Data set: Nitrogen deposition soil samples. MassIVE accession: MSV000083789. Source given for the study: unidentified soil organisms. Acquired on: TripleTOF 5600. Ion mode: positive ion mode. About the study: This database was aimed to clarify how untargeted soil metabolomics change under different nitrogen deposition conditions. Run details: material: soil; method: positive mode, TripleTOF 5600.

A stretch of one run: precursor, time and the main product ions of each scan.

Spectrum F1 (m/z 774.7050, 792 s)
74.0976 | 2335 / 384.3385 | 2346 / 401.3551 | 3635 / 665.5790 | 1351 / 665.5979 | 4673 / 683.5931 | 2252 / 683.6118 | 2371 / 701.6229 | 6836 / 729.6566 | 1035 / 774.6952 | 10000

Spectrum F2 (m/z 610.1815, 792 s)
73.0481 | 1043 / 147.0672 | 1230 / 221.0840 | 3535 / 265.0091 | 486 / 266.9989 | 2476 / 281.0492 | 3091 / 355.0687 | 10000 / 400.9885 | 2272 / 415.0355 | 1096 / 610.1805 | 6253

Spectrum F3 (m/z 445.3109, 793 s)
73.0328 | 191 / 89.0609 | 158 / 90.0630 | 159 / 117.0828 | 181 / 133.0831 | 64 / 134.0919 | 65 / 361.3309 | 901 / 445.3078 | 10000

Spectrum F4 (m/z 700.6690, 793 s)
145.0979 | 161 / 355.2986 | 495 / 358.3065 | 182 / 367.2953 | 180 / 384.3255 | 4070 / 401.3480 | 3293 / 641.5944 | 278 / 664.5922 | 290 / 665.5909 | 10000 / 683.5993 | 2947

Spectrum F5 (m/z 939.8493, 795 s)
358.2998 | 721 / 375.3400 | 1230 / 384.3183 | 2905 / 401.3538 | 4409 / 639.5815 | 10000 / 665.6008 | 6880 / 683.5999 | 2435 / 921.8157 | 3213 / 921.8795 | 514 / 939.8482 | 7656

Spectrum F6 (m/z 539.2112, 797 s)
147.0656 | 587 / 281.0555 | 1484 / 282.0498 | 1859 / 283.0500 | 2537 / 284.0509 | 1772 / 344.0105 | 667 / 418.0379 | 1245 / 506.0977 | 1307 / 522.1329 | 948 / 539.2109 | 10000

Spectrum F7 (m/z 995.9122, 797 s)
384.3209 | 1388 / 401.3321 | 464 / 401.3542 | 1186 / 414.3730 | 1519 / 431.3978 | 1656 / 667.6082 | 632 / 695.6426 | 10000 / 977.8970 | 1449 / 977.9567 | 322 / 995.9156 | 9819

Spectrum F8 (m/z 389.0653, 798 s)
116.9680 | 6126 / 134.9792 | 1699 / 152.9914 | 746 / 195.0358 | 10000 / 268.0049 | 592 / 281.0521 | 480 / 347.3135 | 702 / 356.0718 | 597 / 371.0519 | 988 / 372.1082 | 786

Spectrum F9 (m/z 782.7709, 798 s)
102.1274 | 3054 / 523.4721 | 914 / 645.6005 | 1827 / 645.6293 | 2537 / 647.6436 | 1525 / 681.6488 | 6572 / 683.5797 | 836 / 723.5809 | 1074 / 724.5969 | 10000 / 782.7692 | 894

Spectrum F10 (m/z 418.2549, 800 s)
46.0683 | 6367 / 101.0611 | 4199 / 111.0447 | 4900 / 129.0551 | 6113 / 183.1025 | 4714 / 201.1129 | 10000 / 329.1515 | 4141 / 400.3082 | 1442 / 401.2180 | 9614 / 418.2599 | 1475

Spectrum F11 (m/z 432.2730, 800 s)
45.0375 | 479 / 46.0679 | 1783 / 60.0830 | 10000 / 119.0861 | 1549 / 119.0938 | 389 / 195.0362 | 663 / 415.2621 | 2905 / 432.2704 | 2223

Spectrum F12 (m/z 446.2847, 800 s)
46.0699 | 189 / 60.0826 | 865 / 74.0968 | 2759 / 446.2871 | 10000

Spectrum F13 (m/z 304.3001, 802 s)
58.0675 | 599 / 65.0427 | 316 / 91.0559 | 5874 / 94.0647 | 254 / 98.9820 | 264 / 212.2352 | 1998 / 304.2974 | 10000

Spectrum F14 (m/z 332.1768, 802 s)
105.0697 | 5888 / 106.0690 | 4303 / 108.0507 | 8685 / 133.0668 | 4800 / 134.0661 | 3627 / 134.0750 | 1209 / 163.0759 | 10000 / 164.0812 | 1337 / 165.0842 | 2684 / 248.2065 | 4935

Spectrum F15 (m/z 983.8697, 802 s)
133.0653 | 338 / 384.3255 | 2666 / 401.3525 | 1656 / 665.5923 | 9575 / 683.6039 | 1648 / 947.7994 | 348 / 947.8714 | 1181 / 965.8351 | 1575 / 965.8770 | 668 / 983.8773 | 10000

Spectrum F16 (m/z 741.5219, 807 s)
364.3585 | 381 / 381.3822 | 1339 / 382.3876 | 1580 / 494.4913 | 2216 / 512.5046 | 1373 / 552.5011 | 503 / 645.6245 | 981 / 646.6269 | 10000 / 664.6371 | 3005 / 682.6522 | 8901

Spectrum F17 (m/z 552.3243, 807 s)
107.0488 | 3887 / 121.0638 | 1825 / 133.0643 | 6108 / 145.0646 | 3374 / 147.0805 | 3042 / 163.0746 | 10000 / 189.0906 | 1364 / 193.0872 | 1356 / 307.1318 | 1376 / 325.1407 | 1917

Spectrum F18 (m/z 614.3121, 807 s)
80.0498 | 10000 / 223.0773 | 2159 / 268.9990 | 1713 / 283.0514 | 1622 / 356.0679 | 3943 / 357.0662 | 2732 / 358.0709 | 4104 / 359.0673 | 3350 / 579.5275 | 1548 / 597.4596 | 2554

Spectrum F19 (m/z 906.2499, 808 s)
221.0834 | 869 / 281.0524 | 2192 / 341.0173 | 3772 / 355.0668 | 4414 / 400.9895 | 780 / 429.0883 | 5762 / 723.6113 | 898 / 724.6013 | 5093 / 889.3994 | 1328 / 906.2585 | 10000

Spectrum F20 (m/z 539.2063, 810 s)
147.0640 | 793 / 195.0371 | 548 / 282.0544 | 2197 / 283.0533 | 3962 / 284.0481 | 4719 / 344.0223 | 485 / 396.1830 | 521 / 418.0352 | 2140 / 522.1196 | 1196 / 539.2103 | 10000

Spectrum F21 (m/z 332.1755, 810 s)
91.0541 | 9590 / 98.9849 | 10000 / 106.0722 | 6252 / 123.0723 | 4501 / 133.0671 | 6242 / 134.0675 | 4657 / 163.0659 | 5182 / 185.1164 | 5522 / 189.0905 | 5581 / 248.1929 | 6394

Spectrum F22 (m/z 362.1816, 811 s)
55.0565 | 543 / 80.0508 | 392 / 83.0511 | 444 / 101.0615 | 392 / 111.0433 | 1536 / 127.0728 | 495 / 155.0691 | 3508 / 173.0793 | 2742 / 217.1040 | 1862 / 345.1511 | 10000

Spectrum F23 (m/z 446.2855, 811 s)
46.0673 | 1585 / 60.0830 | 4513 / 74.0987 | 10000 / 86.1003 | 542 / 133.0621 | 2021

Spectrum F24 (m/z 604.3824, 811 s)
87.0449 | 1987 / 121.0648 | 1445 / 163.0746 | 1305 / 177.1255 | 8267 / 207.0999 | 8652 / 214.2477 | 1709 / 263.1650 | 10000 / 475.2335 | 2639 / 531.2874 | 1345 / 604.3768 | 5703

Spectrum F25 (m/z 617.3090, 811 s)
145.0634 | 125 / 177.1252 | 138 / 177.1331 | 414 / 195.0381 | 290 / 335.1262 | 1708 / 395.1533 | 206 / 557.2463 | 490 / 600.4387 | 762 / 617.3065 | 10000

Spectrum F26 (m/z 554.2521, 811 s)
80.0512 | 10000 / 91.0542 | 390 / 133.0658 | 2355 / 134.0663 | 709 / 134.0914 | 3310 / 163.0759 | 3130 / 164.0801 | 2086 / 204.1115 | 1751 / 277.1374 | 2039 / 469.2567 | 3980

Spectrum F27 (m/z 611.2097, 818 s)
73.0483 | 1609 / 147.0666 | 1104 / 221.0849 | 2614 / 222.0839 | 1551 / 266.9992 | 2765 / 267.9983 | 2510 / 281.0522 | 2351 / 282.0516 | 2368 / 355.0702 | 6774 / 356.0721 | 10000

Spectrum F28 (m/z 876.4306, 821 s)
195.0347 | 1814 / 577.5089 | 3286 / 603.5392 | 952 / 645.6185 | 1448 / 646.6343 | 10000 / 664.6437 | 3840 / 682.6553 | 7476 / 723.5794 | 1103 / 723.6124 | 2084 / 876.4362 | 9121

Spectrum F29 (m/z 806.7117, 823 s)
122.0962 | 10000 / 384.3186 | 2262 / 386.3287 | 1260 / 401.3513 | 2183 / 515.1956 | 1164 / 665.6005 | 1488 / 665.6448 | 1985 / 667.6115 | 4636 / 721.5602 | 2065 / 721.5965 | 2067

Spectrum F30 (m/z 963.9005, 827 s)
364.3544 | 290 / 381.3790 | 983 / 645.6230 | 5933 / 663.6343 | 1339 / 723.6016 | 205 / 724.5903 | 171 / 927.8921 | 412 / 945.8532 | 390 / 945.8969 | 1445 / 963.9038 | 10000

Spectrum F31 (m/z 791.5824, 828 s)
384.3491 | 338 / 666.5969 | 1333 / 666.6075 | 555 / 684.5972 | 1182 / 702.6088 | 1083 / 707.5905 | 916 / 723.5974 | 10000 / 723.6300 | 753 / 774.3801 | 958 / 774.4254 | 958

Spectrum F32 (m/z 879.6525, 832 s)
116.9672 | 748 / 195.0358 | 9082 / 667.5891 | 552 / 667.6128 | 3413 / 685.6171 | 1423 / 723.5815 | 679 / 723.6215 | 836 / 742.3087 | 423 / 791.4412 | 437 / 879.6496 | 10000

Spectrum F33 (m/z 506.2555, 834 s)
60.0833 | 8466 / 74.1021 | 7836 / 80.0562 | 4888 / 107.9687 | 2523 / 195.0368 | 2544 / 335.1257 | 10000 / 336.1254 | 8901 / 353.1250 | 5704 / 353.1395 | 4562 / 506.2610 | 6145

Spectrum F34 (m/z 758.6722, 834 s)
74.0990 | 5772 / 281.0522 | 5079 / 384.3302 | 4621 / 403.3588 | 4057 / 663.5537 | 6938 / 667.5728 | 5220 / 667.5988 | 10000 / 695.6332 | 8878 / 723.6628 | 3623 / 732.6577 | 3645

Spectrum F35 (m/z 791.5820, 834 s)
90.0930 | 118 / 702.6172 | 991 / 723.5863 | 10000 / 723.6258 | 2849

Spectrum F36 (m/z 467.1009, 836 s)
80.0492 | 1628 / 80.9509 | 889 / 101.0565 | 596 / 108.0851 | 103 / 304.2602 | 172 / 388.3540 | 584 / 409.1946 | 800 / 467.1042 | 10000

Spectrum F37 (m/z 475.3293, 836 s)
80.0537 | 1727 / 100.1158 | 2895 / 102.1305 | 1950 / 429.2606 | 10000 / 429.2870 | 3998

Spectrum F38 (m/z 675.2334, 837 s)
358.3089 | 727 / 359.3170 | 1213 / 375.3287 | 744 / 376.3385 | 993 / 384.3391 | 251 / 385.3297 | 2888 / 402.3452 | 770 / 640.5812 | 10000 / 658.5914 | 3120 / 675.2405 | 8276

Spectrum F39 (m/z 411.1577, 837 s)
80.0490 | 1411 / 80.0554 | 376 / 80.9481 | 1418 / 217.0182 | 2323 / 217.0986 | 310 / 248.1973 | 994 / 353.1334 | 3950 / 411.1599 | 10000

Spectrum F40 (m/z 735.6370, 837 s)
385.3284 | 288 / 682.5924 | 255 / 705.5818 | 649 / 705.6052 | 1554 / 705.6453 | 2517 / 705.6777 | 519 / 735.6337 | 10000

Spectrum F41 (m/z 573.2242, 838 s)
515.1910 | 505 / 515.2085 | 253 / 573.2224 | 10000

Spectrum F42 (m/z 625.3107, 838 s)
557.2365 | 1120 / 625.3092 | 10000

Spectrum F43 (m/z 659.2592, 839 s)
376.3494 | 989 / 387.3482 | 1203 / 529.1983 | 938 / 591.2272 | 330 / 602.2492 | 167 / 625.3118 | 170 / 641.5851 | 946 / 642.5876 | 2567 / 642.5997 | 689 / 659.2532 | 10000

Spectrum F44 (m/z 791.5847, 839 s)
402.3518 | 358 / 659.5687 | 229 / 659.5874 | 515 / 659.6081 | 745 / 702.6102 | 118 / 702.6260 | 355 / 723.5475 | 965 / 723.5920 | 10000 / 791.5782 | 377

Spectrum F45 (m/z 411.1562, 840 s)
80.9497 | 127 / 217.0237 | 1096 / 290.2348 | 121 / 353.1338 | 999 / 411.1531 | 10000

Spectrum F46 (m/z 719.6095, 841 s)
356.3042 | 319 / 384.3246 | 1378 / 385.3286 | 2539 / 401.3513 | 1495 / 402.3558 | 2052 / 665.5986 | 251 / 666.5978 | 10000 / 684.6063 | 2349 / 702.6144 | 4829 / 719.6107 | 4050

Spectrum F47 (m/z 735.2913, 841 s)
384.3365 | 636 / 385.3124 | 531 / 401.3540 | 433 / 664.5803 | 558 / 666.5881 | 558 / 666.6354 | 558 / 668.6226 | 419 / 682.5880 | 424 / 719.6154 | 3190 / 735.2868 | 10000

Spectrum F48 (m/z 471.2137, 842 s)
80.0556 | 611 / 89.0620 | 1279 / 335.1296 | 10000 / 413.1948 | 1387 / 413.2680 | 2777

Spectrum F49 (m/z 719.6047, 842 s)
384.3242 | 2976 / 385.3277 | 2510 / 401.3532 | 2308 / 402.3575 | 2456 / 666.6012 | 10000 / 684.5869 | 1147 / 684.6119 | 1775 / 702.6123 | 4539 / 702.6436 | 1608 / 719.6074 | 9663

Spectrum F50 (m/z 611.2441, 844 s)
73.0496 | 701 / 221.0849 | 911 / 222.0851 | 1169 / 266.9955 | 997 / 267.9951 | 1191 / 281.0509 | 898 / 282.0562 | 836 / 355.0707 | 3591 / 356.0707 | 5679 / 611.2462 | 10000

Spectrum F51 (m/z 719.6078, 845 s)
356.3027 | 223 / 384.3247 | 1823 / 385.3289 | 2651 / 401.3517 | 1501 / 402.3549 | 2092 / 665.5981 | 197 / 666.6001 | 10000 / 684.6093 | 2349 / 702.6195 | 5352 / 719.6038 | 5557

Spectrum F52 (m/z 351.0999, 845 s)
123.9433 | 10000

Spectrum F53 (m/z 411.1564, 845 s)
80.9479 | 276 / 133.0886 | 551 / 217.0163 | 1404 / 290.2488 | 349 / 353.1386 | 898 / 411.1537 | 10000

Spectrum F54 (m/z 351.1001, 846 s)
351.0945 | 10000 / 351.1858 | 2510 / 351.2361 | 424

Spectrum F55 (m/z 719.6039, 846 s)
355.3009 | 226 / 356.3054 | 301 / 384.3253 | 1504 / 385.3295 | 2671 / 401.3529 | 1169 / 402.3556 | 1985 / 666.5999 | 10000 / 684.6025 | 2365 / 702.6176 | 5557 / 719.6063 | 5117

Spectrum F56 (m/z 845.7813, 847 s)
100.1140 | 1877 / 145.1704 | 10000 / 800.0988 | 279 / 845.7927 | 3445

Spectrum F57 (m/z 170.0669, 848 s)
66.0208 | 1230 / 68.9841 | 10000 / 82.0155 | 139 / 84.9591 | 323 / 86.9935 | 2764 / 87.9709 | 112 / 96.9390 | 170 / 96.9887 | 123 / 110.0083 | 1566 / 129.0384 | 355

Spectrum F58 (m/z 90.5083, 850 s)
40.0221 | 742 / 41.0295 | 833 / 49.9880 | 359 / 55.9816 | 216 / 56.9659 | 733 / 57.9362 | 10000 / 73.9307 | 284 / 81.9356 | 237 / 83.9383 | 1219 / 84.9473 | 558

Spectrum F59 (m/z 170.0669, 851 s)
56.9441 | 289 / 66.0219 | 1365 / 67.9387 | 478 / 68.9836 | 10000 / 72.9391 | 327 / 84.9605 | 1188 / 86.9938 | 3240 / 87.9720 | 539 / 96.9279 | 283 / 110.0101 | 2695

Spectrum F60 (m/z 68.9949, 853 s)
40.0237 | 106 / 41.0334 | 232 / 43.0208 | 336 / 55.7672 | 176 / 55.9374 | 10000 / 56.9363 | 252 / 57.4891 | 211 / 62.4852 | 132 / 65.9697 | 181

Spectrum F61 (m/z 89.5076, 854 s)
42.0396 | 100 / 43.0213 | 152 / 55.9363 | 3015 / 71.9314 | 573 / 72.9382 | 1133 / 81.9378 | 10000 / 82.9395 | 295 / 82.9947 | 201

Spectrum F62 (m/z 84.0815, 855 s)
40.0209 | 529 / 41.0307 | 621 / 41.0415 | 3972 / 41.9103 | 223 / 42.0373 | 10000 / 43.0557 | 980 / 53.0061 | 886 / 57.9353 | 4697 / 68.0496 | 413 / 73.9290 | 143

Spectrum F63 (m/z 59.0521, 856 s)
41.0407 | 268 / 42.0119 | 742 / 43.0206 | 10000 / 44.0282 | 601 / 51.9984 | 516 / 59.0508 | 641

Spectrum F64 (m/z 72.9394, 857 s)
43.0209 | 10000 / 45.0361 | 1366 / 49.9903 | 480 / 55.9345 | 4819 / 57.0341 | 1537 / 72.9380 | 1738

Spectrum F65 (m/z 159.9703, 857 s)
55.9374 | 4722 / 56.9445 | 10000 / 71.9321 | 2368 / 72.9386 | 6401 / 96.9384 | 1163 / 97.9693 | 8594 / 100.9324 | 5181 / 113.9664 | 5347 / 115.9794 | 2375 / 127.8856 | 1335

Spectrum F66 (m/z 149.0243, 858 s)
44.9696 | 1908 / 57.9361 | 5391 / 58.9470 | 2732 / 62.9313 | 2257 / 65.0392 | 10000 / 81.9425 | 3220 / 88.9536 | 5034 / 93.0357 | 6489 / 102.9378 | 2166 / 121.0349 | 3130

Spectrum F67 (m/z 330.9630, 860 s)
84.9600 | 2749 / 98.9856 | 1202 / 112.9024 | 610 / 140.9160 | 717 / 156.8882 | 5356 / 172.8588 | 596 / 186.9013 | 2064 / 230.8897 | 10000 / 274.9157 | 1152 / 289.9422 | 720

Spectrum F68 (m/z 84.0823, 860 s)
41.0322 | 546 / 41.0422 | 2852 / 41.9142 | 148 / 42.0376 | 10000 / 43.0577 | 1467 / 53.0056 | 184 / 55.9359 | 131 / 57.9364 | 1487 / 68.0512 | 217
